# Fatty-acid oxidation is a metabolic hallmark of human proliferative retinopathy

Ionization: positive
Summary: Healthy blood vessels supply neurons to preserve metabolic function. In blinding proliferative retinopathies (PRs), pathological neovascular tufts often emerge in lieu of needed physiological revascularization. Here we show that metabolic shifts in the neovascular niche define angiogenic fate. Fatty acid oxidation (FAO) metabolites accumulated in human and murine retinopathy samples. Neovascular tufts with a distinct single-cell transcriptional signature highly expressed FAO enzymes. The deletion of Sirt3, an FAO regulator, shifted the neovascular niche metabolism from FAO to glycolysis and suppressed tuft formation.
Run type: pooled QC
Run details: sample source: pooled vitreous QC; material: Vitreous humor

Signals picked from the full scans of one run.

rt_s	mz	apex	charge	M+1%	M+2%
287	209.001	2.5e5	-	-	-
287	215.996	2.0e5	-	-	-
287	451.031	1.8e5	-	-	-
287	149.941	1.8e5	-	-	-
287	161.096	1.2e5	-	-	-
287	215.087	1.2e5	-	-	-
287	204.980	1.1e5	-	-	-
287	176.954	1.0e5	-	-	-
287	272.964	1.0e5	-	-	-
287	185.985	9.9e4	-	-	-
287	73.029	9.3e4	-	-	-
287	203.048	8.2e4	-	-	-
287	138.512	8.0e4	-	-	-
287	229.988	2.7e5	-	-	-
287	306.992	2.7e5	-	-	-
287	98.984	1.7e5	-	-	-
287	258.007	1.7e5	-	-	-
287	308.989	1.2e5	-	-	-
287	453.169	1.1e5	-	-	-
287	271.015	9.3e4	-	-	-
287	317.021	8.8e4	-	-	-
288	109.029	3.5e5	-	-	-
288	165.983	2.7e5	-	-	-
288	290.010	1.4e5	-	-	-
288	255.098	1.1e5	-	-	-
288	126.022	9.2e4	-	-	-
289	85.029	1.5e6	1	4	-
289	180.066	6.8e5	1	13	-
289	162.076	4.1e5	-	-	-
289	214.155	3.2e5	-	-	-
289	410.052	2.6e5	-	-	-
289	195.102	2.2e5	-	-	-
290	145.050	1.3e6	1	7	-
290	127.039	1.0e6	-	-	-
290	97.029	8.2e5	-	-	-
290	275.994	3.9e5	-	-	-
290	221.064	1.5e5	-	-	-
290	433.155	1.2e5	-	-	-
290	140.069	1.1e5	-	-	-
290	203.048	1.0e5	-	-	-
290	216.086	1.7e6	-	-	-
290	171.138	1.5e5	-	-	-
290	77.039	1.4e5	-	-	-
290	178.991	9.3e4	-	-	-
290	125.964	8.3e4	-	-	-
291	214.096	2.9e5	-	-	-
291	391.103	2.3e5	-	-	-
291	87.044	1.4e5	-	-	-
291	173.081	1.1e5	-	-	-
291	156.042	9.1e4	-	-	-
291	627.536	2.2e5	1	53	-
291	104.107	1.9e5	-	-	-
291	214.095	1.8e5	-	-	-
291	170.027	1.7e5	-	-	-
291	281.031	1.6e5	-	-	-
291	200.045	1.3e5	-	-	-
291	99.014	1.2e5	-	-	-
292	244.080	4.0e5	-	-	-
292	223.082	3.2e5	-	-	-
292	437.195	2.3e5	1	33	-
292	383.117	2.3e5	-	-	-
292	217.089	1.7e5	-	-	-
292	294.004	1.2e5	-	-	-
292	365.106	3.2e5	1	14	-
292	283.104	2.5e5	-	-	-
292	133.086	1.4e5	-	-	-
293	281.114	6.6e5	1	12	-
293	228.069	2.3e5	-	-	-
293	203.048	1.1e5	-	-	-
293	516.166	9.7e4	-	-	-
293	151.039	9.1e4	-	-	-
293	790.590	9.1e4	1	41	-
293	205.071	8.4e4	-	-	-
293	205.057	1.7e5	-	-	-
293	303.096	1.6e5	-	-	-
293	142.087	1.5e5	-	-	-
293	112.040	8.4e4	-	-	-
294	239.149	1.4e6	1	12	-
294	79.021	1.0e6	-	-	-
294	138.043	3.9e5	-	-	-
294	277.090	1.5e5	-	-	-
294	101.060	1.5e5	-	-	-
294	257.114	1.3e5	-	-	-
294	256.176	1.0e5	-	-	-
294	160.097	7.3e5	1	8	-
294	269.089	2.5e5	-	-	-
294	324.081	1.2e5	-	-	-
294	77.038	1.1e5	-	-	-
295	195.115	8.9e5	-	-	-
295	291.071	7.9e5	1	14	-
295	123.092	6.7e5	-	-	-
295	216.094	1.4e5	-	-	-
295	122.024	1.4e5	-	-	-
296	133.101	2.0e5	-	-	-
296	127.062	1.7e5	-	-	-
296	203.931	1.1e5	-	-	-
296	307.027	8.7e4	-	-	-
297	259.104	4.1e5	1	13	-
297	214.085	2.3e5	-	-	-
297	173.081	1.0e5	-	-	-
297	404.312	8.7e4	-	-	-
297	304.697	8.4e4	-	-	-
297	212.075	4.1e5	-	-	-
297	186.113	1.3e5	-	-	-
297	99.014	1.1e5	-	-	-
297	120.066	1.0e5	-	-	-
298	293.075	3.3e5	-	-	-
298	352.298	2.7e5	-	-	-
298	329.223	1.3e5	-	-	-
298	199.108	6.5e5	1	11	-
298	233.064	3.0e5	-	-	-
299	281.086	9.5e4	-	-	-
299	172.134	9.0e4	-	-	-
299	287.890	9.0e4	-	-	-
299	307.240	2.6e5	1	22	-
299	214.095	2.1e5	-	-	-
299	77.039	1.5e5	-	-	-
299	175.058	1.5e5	-	-	-
300	449.150	4.4e5	1	21	-
300	466.177	1.6e5	-	-	-
300	137.027	1.5e5	-	-	-
300	185.093	2.9e5	1	10	-
300	142.004	1.4e5	-	-	-
301	214.097	1.0e5	-	-	-
301	119.016	1.2e5	-	-	-
301	173.081	9.7e4	-	-	-
301	371.102	8.2e4	-	-	-
302	187.058	1.6e5	-	-	-
302	426.325	1.3e5	2	52	-
303	154.050	4.6e5	-	-	-
303	213.124	1.7e5	1	16	-
303	301.140	9.5e4	-	-	-
304	313.086	1.5e6	1	13	5
304	335.068	2.4e5	1	17	-
304	358.144	1.7e5	1	17	-
304	136.062	1.4e5	-	-	-
304	110.522	1.0e5	-	-	-
305	137.108	8.1e4	-	-	-
305	77.039	1.2e5	-	-	-
305	173.081	1.1e5	-	-	-
305	326.710	1.0e5	2	41	-
306	216.086	1.4e6	-	-	-
306	419.317	1.2e5	2	45	-
306	189.074	9.1e4	-	-	-
307	175.048	1.3e6	1	7	-
307	177.066	2.6e5	1	10	-
308	451.166	3.7e5	1	19	-
308	215.096	9.1e4	-	-	-
308	193.098	9.1e4	-	-	-
309	214.085	2.2e5	-	-	-
309	77.039	1.3e5	-	-	-
309	257.075	7.9e5	1	9	-
309	166.073	1.8e5	-	-	-
309	298.115	1.5e5	-	-	-
309	320.097	8.2e4	-	-	-
310	109.032	2.2e5	-	-	-
310	214.096	2.3e5	-	-	-
311	233.064	5.6e5	1	8	-
311	184.986	4.3e5	-	-	-
312	146.981	1.4e6	-	-	-
312	227.176	3.7e5	1	15	-
312	198.059	1.5e5	-	-	-
312	110.522	1.2e5	-	-	-
312	214.097	1.1e5	-	-	-
313	141.103	9.5e4	-	-	-
313	116.071	7.4e5	1	6	5
313	483.378	1.2e5	2	45	-
314	177.103	1.1e6	1	11	-
314	77.039	1.2e5	-	-	-
314	215.064	1.0e5	-	-	-
315	214.086	1.7e5	-	-	-
315	448.338	1.2e5	-	-	-
315	271.093	3.2e5	1	15	-
316	184.986	5.1e5	-	-	-
316	173.081	1.0e5	-	-	-
317	283.176	1.2e6	1	12	-
317	300.202	6.8e5	1	14	-
317	97.969	3.0e5	-	-	-
317	143.959	1.6e5	-	-	-
318	257.114	8.1e5	1	12	-
318	451.166	5.1e5	1	20	-
318	89.507	3.1e5	-	-	-
318	110.522	1.8e5	-	-	-
318	190.050	1.2e5	-	-	-
318	128.071	2.1e5	-	-	-
318	214.094	1.9e5	-	-	-
318	214.085	1.9e5	-	-	-
318	97.515	1.4e5	-	-	-
318	99.014	1.3e5	-	-	-
318	328.916	1.1e5	-	-	-
318	120.012	1.0e5	-	-	-
318	188.055	1.0e5	-	-	-
319	125.071	9.7e4	-	-	-
319	166.073	3.7e5	-	-	-
320	201.984	4.4e5	-	-	-
320	237.055	1.1e5	-	-	-
320	616.178	1.1e5	1	41	-
320	199.083	2.0e5	-	-	-
320	151.099	1.5e5	-	-	-
321	181.072	4.1e5	1	8	-
321	221.065	1.6e5	-	-	-
321	178.090	1.3e5	-	-	-
321	157.072	9.1e4	-	-	-
322	114.092	8.1e5	-	-	-
322	100.112	4.9e5	-	-	-
323	184.986	3.6e5	-	-	-
323	245.075	1.5e5	-	-	-
323	227.164	1.4e5	-	-	-
323	77.039	1.4e5	-	-	-
323	550.630	8.9e5	1	47	11
323	217.107	7.0e5	1	15	-
323	127.076	9.0e4	-	-	-
324	173.081	1.4e5	-	-	-
324	505.391	1.1e5	2	77	-
324	274.980	8.4e4	-	-	-
324	181.053	1.3e6	1	7	6
324	228.173	9.9e5	1	13	-
324	265.132	2.2e5	-	-	-
324	453.345	2.0e5	-	-	-
324	227.565	1.8e5	-	-	-
324	272.234	1.8e5	-	-	-
324	226.789	1.1e5	-	-	-
324	776.560	8.3e4	-	-	-
325	163.043	3.3e5	-	-	-
325	522.599	2.8e5	1	46	-
325	475.327	1.6e5	1	29	-
325	203.035	9.4e5	1	5	5
325	272.983	3.2e5	-	-	-
325	334.113	1.2e5	-	-	-
325	77.039	1.2e5	-	-	-
326	312.131	2.0e5	-	-	-
326	278.033	1.8e5	-	-	-
326	180.088	1.2e5	-	-	-
326	752.561	1.2e5	-	-	-
326	143.082	9.2e4	-	-	-
326	283.012	1.8e5	-	-	-
326	214.085	1.7e5	-	-	-
326	189.095	1.3e5	-	-	-
326	494.567	8.0e4	1	31	-
327	155.054	3.7e5	-	-	-
327	204.087	1.2e6	1	8	-
327	342.140	7.2e5	-	-	-
327	144.066	3.5e5	-	-	-
327	153.066	1.5e5	-	-	-
327	203.053	1.1e5	-	-	-
327	205.074	9.6e4	-	-	-
327	129.055	9.1e4	-	-	-
328	364.122	1.5e6	-	-	-
328	186.077	6.7e5	1	7	-
328	222.098	4.3e5	-	-	-
328	138.055	3.8e5	-	-	-
328	248.065	2.6e5	-	-	-
328	126.055	1.6e5	-	-	-
328	168.066	1.2e5	-	-	-
328	133.927	1.1e5	-	-	-
328	130.050	9.0e4	-	-	-
328	99.014	9.0e4	-	-	-
329	226.083	5.5e5	1	12	-
329	267.156	1.4e5	-	-	-
329	260.054	8.6e4	-	-	-
329	183.113	5.5e5	-	-	-
329	162.076	3.7e5	-	-	-
329	112.051	2.2e5	-	-	-
329	86.060	1.4e5	-	-	-
329	85.029	1.2e5	-	-	-
329	148.061	1.0e5	-	-	-
329	157.098	9.3e4	-	-	-
329	145.050	8.2e4	-	-	-
329	363.254	8.0e4	-	-	-
330	174.039	2.2e5	-	-	-
330	415.213	1.6e5	-	-	-
331	214.085	1.8e5	-	-	-
331	106.050	8.0e4	-	-	-
331	184.986	3.0e5	-	-	-
331	216.069	1.9e5	-	-	-
331	214.085	1.7e5	-	-	-
331	124.076	1.2e5	-	-	-
332	110.060	2.7e5	-	-	-
332	330.140	1.8e5	1	13	-
332	351.070	1.4e5	-	-	-
332	77.039	1.2e5	-	-	-
332	173.081	1.1e5	-	-	-
333	372.068	1.9e5	1	17	-
333	295.103	1.5e5	-	-	-
333	527.404	1.4e5	2	64	-
333	173.129	8.0e4	-	-	-
333	366.060	5.9e5	1	18	-
333	388.136	2.6e5	1	17	-
333	372.141	2.0e5	1	33	-
334	203.093	8.0e5	1	12	-
334	158.097	1.7e5	1	18	-
334	376.268	1.2e5	-	-	-
334	401.193	8.0e4	-	-	-
334	329.107	6.1e5	-	-	-
334	184.986	4.0e5	-	-	-
334	393.241	8.9e4	-	-	-
334	288.109	8.9e4	-	-	-
335	110.522	1.5e5	-	-	-
336	382.023	2.0e5	-	-	-
336	214.095	1.7e5	-	-	-
336	423.050	1.6e5	1	18	-
336	181.053	1.6e5	-	-	-
336	430.390	8.4e4	-	-	-
337	136.062	1.7e5	-	-	-
337	203.035	1.1e5	-	-	-
337	263.111	1.7e5	-	-	-
337	513.389	1.1e5	-	-	-
338	364.122	3.4e5	-	-	-
338	326.379	2.1e5	1	22	-
339	184.986	4.9e5	1	9	-
340	327.202	6.8e5	1	17	-
340	99.081	3.4e5	-	-	-
340	344.229	1.4e6	1	14	-
340	131.930	9.4e5	-	-	-
340	367.239	5.6e5	1	22	-
340	89.507	3.8e5	-	-	-
340	133.927	3.3e5	-	-	-
340	203.053	2.0e5	-	-	-
340	360.363	1.9e5	1	30	-
340	170.961	1.5e5	-	-	-
340	308.859	1.4e5	-	-	-
340	99.014	1.2e5	-	-	-
340	149.941	9.9e4	-	-	-
340	523.856	8.6e4	-	-	-
340	328.893	8.1e4	-	-	-
341	298.348	3.0e5	-	-	-
341	214.085	1.7e5	-	-	-
341	77.039	9.0e4	-	-	-
342	318.887	1.7e5	-	-	-
342	214.086	1.6e5	-	-	-
342	83.061	1.2e6	-	-	-
342	184.986	7.7e5	-	-	-
342	110.522	2.6e5	-	-	-
342	214.095	1.4e5	-	-	-
342	415.213	1.3e5	-	-	-
342	549.417	1.3e5	2	67	-
342	97.515	1.3e5	-	-	-
342	112.018	1.3e5	-	-	-
342	99.512	1.3e5	-	-	-
343	299.163	1.1e6	1	11	-
343	332.332	9.2e5	1	21	-
343	277.090	6.2e5	1	9	-
343	321.144	1.0e5	-	-	-
343	414.432	8.2e4	-	-	-
344	244.080	6.9e5	1	8	-
344	585.272	2.6e5	1	39	-
345	270.316	2.0e5	1	19	-
345	222.186	1.0e5	-	-	-
345	140.038	9.9e4	-	-	-
346	186.076	1.1e5	-	-	-
346	304.301	5.1e5	1	23	-
347	364.122	3.5e5	-	-	-
347	355.191	3.1e5	1	28	-
347	143.118	3.0e5	-	-	-
347	337.181	2.1e5	1	17	-
347	204.087	1.7e5	-	-	-
347	162.076	1.5e5	-	-	-
347	320.205	1.4e5	-	-	-
347	319.170	1.3e5	-	-	-
347	535.402	1.2e5	2	65	-
347	342.140	1.0e5	-	-	-
347	495.157	1.0e5	-	-	-
347	207.111	8.9e4	-	-	-
347	435.158	1.5e6	1	21	3
347	126.092	1.2e6	1	5	-
347	125.108	6.2e5	-	-	-
347	375.286	9.8e4	-	-	-
347	517.139	9.6e4	-	-	-
348	112.051	6.4e5	-	-	-
348	175.072	1.5e5	-	-	-
348	258.109	1.3e5	-	-	-
348	568.121	9.2e4	-	-	-
348	262.181	3.2e5	1	19	-
349	184.986	6.2e5	-	-	-
349	214.155	9.4e4	-	-	-
349	206.191	8.3e4	-	-	-
349	368.426	1.2e6	1	28	3
349	296.170	3.9e5	-	-	-
349	214.085	1.6e5	-	-	-
349	306.244	8.0e4	-	-	-
350	224.113	1.2e5	-	-	-
351	182.082	5.4e5	-	-	-
351	403.172	1.9e5	-	-	-
351	173.081	9.8e4	-	-	-
351	286.311	8.8e4	-	-	-
351	246.096	3.9e5	-	-	-
351	262.039	3.8e5	-	-	-
351	182.049	2.0e5	-	-	-
351	380.096	1.5e5	-	-	-
351	571.431	1.4e5	2	61	-
352	256.264	1.3e5	1	21	-
352	358.369	1.1e5	-	-	-
352	228.269	8.3e4	-	-	-
352	340.395	2.4e5	1	22	-
352	202.217	1.9e5	-	-	-
352	188.055	8.4e4	-	-	-
353	146.981	1.4e6	-	-	-
353	174.957	1.7e5	-	-	-
354	174.954	8.3e5	-	-	-
354	131.930	8.1e5	-	-	-
